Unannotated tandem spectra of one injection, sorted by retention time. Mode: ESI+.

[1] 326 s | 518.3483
(86.0959,6)
(104.1066,17)
(124.9988,6)
(146.9814,75)
(184.0729,100)
(240.1001,10)
(313.2736,91)
(314.2766,18)
(459.2483,44)
(460.2536,11)

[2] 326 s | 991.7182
(184.0736,100)
(185.0769,6)
(496.3393,46)
(497.3429,12)

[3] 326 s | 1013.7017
(146.9815,8)
(184.0736,12)
(313.2746,4)
(459.2486,34)
(460.2518,8)
(496.3409,5)
(518.3212,100)
(519.3260,24)
(520.3351,8)

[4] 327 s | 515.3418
(104.1058,14)
(146.9818,61)
(181.0260,6)
(184.0751,7)
(216.9787,6)
(240.1005,20)
(257.2470,7)
(313.2738,100)
(314.2782,9)
(459.2480,40)

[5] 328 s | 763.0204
(86.0956,17)
(104.1081,68)
(146.9807,70)
(184.0730,91)
(240.0993,41)
(313.2737,73)
(459.2507,100)
(515.3214,16)
(518.3196,81)
(658.2692,18)

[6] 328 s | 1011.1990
(104.1061,7)
(146.9811,12)
(184.0743,12)
(313.2734,4)
(459.2497,34)
(460.2511,8)
(496.3402,4)
(518.3218,100)
(519.3267,21)
(520.3372,4)

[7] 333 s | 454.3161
(282.2803,15)
(283.2850,6)
(313.2743,100)
(314.2769,23)

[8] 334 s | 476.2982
(120.9656,10)
(190.9704,9)
(195.0051,21)
(308.9479,9)
(313.2750,57)
(314.2796,19)
(353.2556,9)
(415.2160,21)
(433.2333,100)
(434.2346,39)

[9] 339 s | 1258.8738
(104.1063,87)
(459.2497,22)
(510.3553,21)
(518.3223,100)
(519.3252,19)
(762.9807,16)
(1010.6428,28)
(1011.1459,36)
(1011.6469,18)
(1013.6511,30)

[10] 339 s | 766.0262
(104.1065,100)
(184.0728,16)
(313.2741,10)
(459.2490,75)
(460.2525,17)
(478.3294,16)
(496.3391,10)
(515.3096,6)
(518.3212,61)
(519.3279,14)

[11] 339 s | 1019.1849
(104.1062,34)
(184.0739,31)
(459.2497,8)
(460.2527,8)
(478.3299,10)
(496.3401,100)
(497.3438,23)
(518.3234,12)
(519.3270,15)
(520.3293,11)

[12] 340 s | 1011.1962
(104.1064,41)
(459.2482,36)
(460.2513,7)
(510.3572,5)
(515.3140,6)
(518.3217,100)
(519.3254,18)
(762.9794,4)

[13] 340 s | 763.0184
(104.1065,100)
(105.1096,8)
(184.0728,15)
(313.2744,10)
(459.2487,26)
(478.3299,20)
(496.3401,8)
(515.3133,10)
(515.8186,6)
(518.3248,22)

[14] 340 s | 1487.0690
(104.1061,6)
(184.0738,8)
(496.3404,100)
(497.3431,26)
(498.3471,4)
(991.6702,42)
(992.6739,23)
(993.6758,6)

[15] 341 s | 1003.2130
(104.1070,41)
(184.0738,35)
(459.2496,27)
(460.2522,7)
(478.3298,7)
(496.3403,100)
(497.3444,25)
(518.3231,66)
(519.3256,20)
(991.6749,8)

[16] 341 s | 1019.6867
(104.1065,39)
(184.0738,40)
(478.3321,10)
(496.3399,100)
(497.3435,29)
(518.3240,7)
(519.3251,10)
(520.3312,7)
(653.3607,5)
(991.6726,5)

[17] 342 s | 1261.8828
(104.1067,68)
(459.2488,28)
(460.2504,8)
(496.3421,13)
(510.3564,12)
(518.3226,100)
(519.3241,30)
(1011.1422,8)
(1013.6512,28)
(1014.6562,17)

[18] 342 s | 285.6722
(104.1068,37)
(125.0002,19)
(149.0118,13)
(154.9445,13)
(172.9527,21)
(184.0746,100)
(190.9620,41)
(198.9668,26)
(216.9790,40)
(228.9772,23)

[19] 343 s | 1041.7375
(104.1064,34)
(184.0738,53)
(459.2484,8)
(478.3292,6)
(496.3397,100)
(497.3445,23)
(518.3210,16)
(519.3266,6)
(546.3565,97)
(547.3577,30)

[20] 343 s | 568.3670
(104.1069,32)
(146.9822,23)
(184.0741,43)
(363.2900,14)
(499.2086,4)
(509.2642,100)
(510.2666,30)
(511.2692,7)

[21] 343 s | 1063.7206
(104.1065,68)
(184.0746,7)
(459.2475,43)
(460.2510,8)
(509.2642,39)
(510.2677,10)
(518.3229,100)
(519.3234,19)
(568.3372,93)
(569.3414,27)

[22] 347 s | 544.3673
(104.1064,13)
(125.0001,7)
(146.9821,34)
(184.0740,100)
(258.1119,4)
(339.2900,27)
(340.2915,6)
(485.2639,19)
(486.2662,5)

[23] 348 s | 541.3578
(104.1053,25)
(146.9821,81)
(184.0720,30)
(240.1030,15)
(339.2172,9)
(339.2899,100)
(340.2881,10)
(361.2681,5)
(475.2166,5)
(485.2633,59)

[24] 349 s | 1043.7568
(104.1069,18)
(184.0741,100)
(185.0828,4)
(522.3571,29)
(523.3593,10)
(544.3390,5)

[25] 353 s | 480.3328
(184.0723,5)
(247.2390,5)
(265.2509,4)
(308.2621,5)
(308.2966,15)
(339.2191,6)
(339.2879,100)
(340.2918,18)

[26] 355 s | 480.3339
(155.0097,4)
(308.2949,20)
(309.2982,7)
(339.2897,100)
(340.2948,23)

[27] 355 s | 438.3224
(155.0102,5)
(266.2851,100)
(267.2867,17)
(284.2932,14)
(339.2176,7)
(364.2584,10)

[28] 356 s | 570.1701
(104.1067,17)
(125.0006,7)
(172.9489,11)
(184.0728,100)
(228.9776,16)
(339.2139,9)
(457.1971,12)
(475.2081,27)
(491.1798,8)
(540.0058,8)

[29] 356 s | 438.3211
(98.0940,5)
(98.9816,8)
(266.2838,100)
(267.2889,19)
(284.2951,21)
(285.2928,6)
(321.2011,4)
(339.2216,9)
(364.2557,9)

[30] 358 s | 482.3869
(86.0959,10)
(104.1062,60)
(125.0006,14)
(149.1266,5)
(184.0731,100)
(185.0793,6)
(308.3012,8)
(339.2894,34)
(340.2760,6)
(340.2981,6)

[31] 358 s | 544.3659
(104.1065,33)
(146.9819,20)
(184.0730,19)
(339.2895,13)
(340.2955,6)
(485.2628,100)
(486.2674,22)

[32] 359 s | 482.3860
(86.0973,7)
(104.1069,74)
(105.1090,5)
(124.9992,23)
(184.0737,100)
(185.0772,5)

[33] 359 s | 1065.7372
(104.1069,27)
(485.2626,37)
(486.2675,10)
(522.3559,5)
(544.3381,100)
(545.3412,29)
(546.3463,9)

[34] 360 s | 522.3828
(104.1066,15)
(124.9994,5)
(184.0738,100)
(185.0771,6)

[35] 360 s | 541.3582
(104.1068,50)
(146.9814,18)
(184.0732,9)
(240.0994,6)
(339.2230,5)
(339.2901,26)
(475.2144,10)
(485.2646,100)
(486.2683,7)
(504.3456,15)

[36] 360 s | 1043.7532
(104.1064,11)
(184.0734,22)
(504.3460,5)
(522.3553,100)
(523.3586,28)
(524.3627,5)

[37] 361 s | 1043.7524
(104.1066,12)
(184.0737,26)
(504.3446,5)
(522.3552,100)
(523.3593,27)
(524.3627,5)

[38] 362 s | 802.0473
(104.1070,100)
(184.0735,12)
(339.2916,9)
(485.2632,39)
(486.2723,11)
(504.3459,15)
(522.3586,7)
(541.3312,7)
(544.3386,39)
(545.3437,9)

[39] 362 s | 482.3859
(86.0954,9)
(104.1071,47)
(125.0001,38)
(181.0265,23)
(184.0740,100)
(185.0741,6)
(240.1005,17)
(480.3455,27)

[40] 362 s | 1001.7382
(104.1070,38)
(184.0730,37)
(480.3448,100)
(481.3466,19)
(482.3591,19)
(483.3516,6)
(485.2639,9)
(522.3573,90)
(523.3540,29)
(544.3378,8)

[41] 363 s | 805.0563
(104.1070,89)
(146.9811,8)
(184.0750,11)
(339.2946,8)
(485.2620,100)
(486.2686,20)
(504.3420,16)
(522.3542,12)
(544.3382,62)
(545.3420,22)

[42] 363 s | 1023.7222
(104.1063,54)
(443.2571,17)
(444.2680,9)
(485.2678,70)
(486.2642,17)
(502.3250,50)
(503.3273,17)
(504.3391,14)
(544.3388,100)
(545.3411,22)

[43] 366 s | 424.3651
(85.0282,100)
(86.0317,8)
(95.0816,9)
(103.0432,7)
(121.1001,9)
(133.1030,9)
(144.1023,35)
(161.1348,8)
(295.1947,7)
(339.2267,8)

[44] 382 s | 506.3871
(104.1054,51)
(124.9987,20)
(181.0260,8)
(184.0731,100)
(185.0745,7)
(240.1005,10)

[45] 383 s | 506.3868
(86.0948,7)
(104.1065,71)
(124.9989,35)
(181.0256,9)
(184.0736,100)
(240.1026,14)

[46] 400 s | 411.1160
(225.0484,30)
(226.0558,44)
(301.0656,29)
(313.2015,30)
(321.2080,32)
(331.2188,36)
(331.9745,29)
(339.2208,100)
(340.2275,59)
(358.2331,30)

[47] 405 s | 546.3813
(146.9816,99)
(164.9935,9)
(184.0723,8)
(240.1012,8)
(285.2805,10)
(341.3038,100)
(342.3096,26)
(363.2854,7)
(487.2791,46)
(488.2849,12)

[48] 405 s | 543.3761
(95.0863,6)
(104.1065,8)
(146.9824,77)
(164.9929,8)
(184.0747,18)
(240.0976,17)
(341.3061,100)
(342.3103,12)
(487.2781,36)
(488.2822,9)

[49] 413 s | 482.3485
(173.0257,5)
(310.3105,18)
(311.3170,5)
(341.3053,100)
(342.3113,20)

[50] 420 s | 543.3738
(86.0965,4)
(104.1067,49)
(146.9816,18)
(184.0717,6)
(216.9774,7)
(240.1002,5)
(341.3044,26)
(487.2793,100)
(488.2837,7)
(506.3620,13)

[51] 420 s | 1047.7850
(104.1063,8)
(184.0735,22)
(506.3615,4)
(524.3715,100)
(525.3739,27)
(526.3779,4)

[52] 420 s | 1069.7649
(104.1067,23)
(487.2792,32)
(488.2829,8)
(546.3531,100)
(547.3569,28)
(548.3590,4)

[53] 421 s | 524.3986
(104.1065,16)
(124.9996,5)
(184.0735,100)
(185.0767,6)

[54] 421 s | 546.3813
(104.1065,36)
(146.9823,20)
(341.3060,23)
(342.3082,6)
(487.2799,100)
(488.2835,24)
(506.3619,4)

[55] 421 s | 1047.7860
(104.1069,11)
(184.0740,22)
(506.3618,6)
(524.3715,100)
(525.3748,28)
(526.3776,5)

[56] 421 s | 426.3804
(85.0280,100)
(86.0307,12)
(135.1156,21)
(144.1018,76)
(184.0719,11)
(247.2457,10)
(265.2529,13)
(311.2262,14)
(324.3218,16)
(367.2836,29)

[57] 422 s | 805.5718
(104.1068,100)
(105.1111,7)
(184.0732,9)
(341.3024,5)
(487.2791,46)
(488.2786,12)
(506.3628,10)
(524.3764,5)
(546.3566,35)
(547.3599,13)

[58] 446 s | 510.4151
(86.0931,13)
(104.1074,51)
(124.9995,13)
(181.0258,7)
(184.0740,100)
(188.9204,4)
(240.0992,5)
(381.2137,4)
(508.3698,13)

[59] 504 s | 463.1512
(167.0564,11)
(207.0324,13)
(223.0648,55)
(225.0440,94)
(226.0437,16)
(281.0507,16)
(285.0090,11)
(299.0626,100)
(300.0611,23)
(301.0623,13)

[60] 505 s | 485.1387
(99.0007,28)
(167.0507,31)
(223.0666,100)
(225.0423,50)
(226.0425,77)
(227.0470,56)
(287.0062,37)
(301.0612,30)
(302.0562,38)
(410.9654,28)

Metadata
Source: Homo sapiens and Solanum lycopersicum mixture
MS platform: maXis
Sample: extract: 70/30 methanol/water, SPE Oasis HLB; serum percent: 100; material: mixture of human serum (NIST SRM 1950), human fecal extracts and tomato seedling extract
Title: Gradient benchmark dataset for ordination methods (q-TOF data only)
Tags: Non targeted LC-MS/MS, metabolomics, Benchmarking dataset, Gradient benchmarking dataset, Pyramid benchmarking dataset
